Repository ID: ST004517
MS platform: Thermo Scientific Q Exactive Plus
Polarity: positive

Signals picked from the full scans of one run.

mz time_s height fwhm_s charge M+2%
315.208 336 4.9e5 5 1 -
88.076 337 2.8e6 9 - -
238.202 342 6.2e5 4 - -
193.144 342 4.6e5 4 - -
88.076 343 2.6e6 8 - -
231.113 343 2.1e6 5 1 -
372.187 343 6.4e5 3 1 -
314.217 343 3.7e6 5 1 2
297.191 343 1.6e6 6 1 -
342.249 344 9.4e5 5 1 -
543.267 344 5.9e5 3 2 -
266.175 347 4.9e5 4 - -
346.198 349 5.7e5 4 1 -
298.150 350 2.1e6 3 1 -
326.181 350 9.9e5 3 1 -
367.197 350 8.5e5 4 1 -
344.195 350 4.5e5 7 2 -
193.144 351 9.3e5 5 1 -
238.202 351 7.8e5 5 1 -
158.118 351 6.9e5 4 1 -
98.512 351 1.9e6 71 - -
448.275 351 1.1e6 9 1 4
88.076 352 2.8e6 10 - -
633.820 352 8.2e5 3 2 -
393.210 352 6.7e5 3 1 -
239.139 353 1.6e6 4 1 -
215.176 354 8.1e5 4 1 -
377.146 356 2.4e6 4 1 2
206.085 356 6.9e5 4 1 -
303.192 358 2.0e6 4 1 -
430.265 359 2.9e6 4 1 -
385.207 359 1.7e6 4 1 -
88.076 359 2.7e6 4 - -
269.175 360 8.0e5 4 1 -
231.113 361 7.3e5 4 1 -
245.186 362 2.3e6 4 1 -
245.096 362 7.9e5 4 1 -
314.217 364 6.4e5 4 1 -
356.228 365 2.9e6 4 1 -
311.170 365 1.8e6 4 1 -
267.180 365 7.5e5 11 1 -
118.086 366 2.5e6 21 - -
472.275 366 4.6e5 6 1 -
296.171 366 1.1e6 3 1 -
416.213 366 6.0e5 3 - -
358.244 367 3.3e6 6 1 2
88.076 367 2.9e6 18 - -
341.217 367 7.8e5 5 1 -
298.186 367 5.9e5 6 1 -
214.144 368 6.7e5 9 1 -
123.044 368 5.2e5 7 1 -
492.301 370 9.9e5 9 1 6
162.055 370 2.2e6 5 1 -
411.222 371 7.2e5 4 1 -
437.236 372 1.2e6 3 1 -
414.048 373 1.4e6 5 1 90
279.170 373 9.1e5 4 1 -
419.004 373 7.9e5 5 1 97
460.239 378 7.9e5 15 1 -
474.291 379 1.6e6 4 1 -
429.233 379 1.6e6 4 1 4
323.160 379 7.7e5 4 1 -
342.176 381 2.8e6 3 1 -
370.207 381 8.4e5 3 1 -
268.139 382 4.6e5 4 1 -
192.066 383 1.6e6 4 1 -
184.097 383 1.2e6 4 1 -
146.060 383 1.0e6 4 1 -
516.301 383 5.7e5 6 1 -
118.086 384 2.4e6 43 - -
232.155 384 1.5e6 3 1 -
536.328 387 8.8e5 9 1 6
402.270 387 2.7e6 6 1 3
385.243 387 5.6e5 4 1 -
358.244 388 7.4e5 3 1 -
88.076 389 2.7e6 18 - -
100.076 389 2.0e6 43 - -
386.202 389 1.0e6 9 1 -
455.249 389 6.9e5 3 1 -
312.202 389 6.4e5 4 1 -
355.196 390 2.0e6 4 1 4
400.254 390 1.0e6 4 1 -
481.262 390 9.4e5 4 1 -
328.233 390 6.9e5 11 1 -
442.270 391 1.1e6 3 1 -
174.113 392 3.1e6 4 1 -
86.097 392 8.6e5 11 1 -
156.102 392 4.6e5 5 - -
128.107 393 6.9e5 5 - -
332.207 393 6.5e5 3 1 -
227.128 394 5.9e5 4 1 -
342.213 395 9.3e5 5 1 -
332.218 395 7.2e5 4 1 -
518.317 397 1.9e6 3 1 -
473.259 397 1.4e6 3 1 -
504.265 397 9.5e5 13 1 4
392.721 399 6.0e5 10 1 -
560.328 400 6.8e5 5 1 -
212.128 402 5.7e5 8 1 -
279.171 403 1.6e6 4 1 -
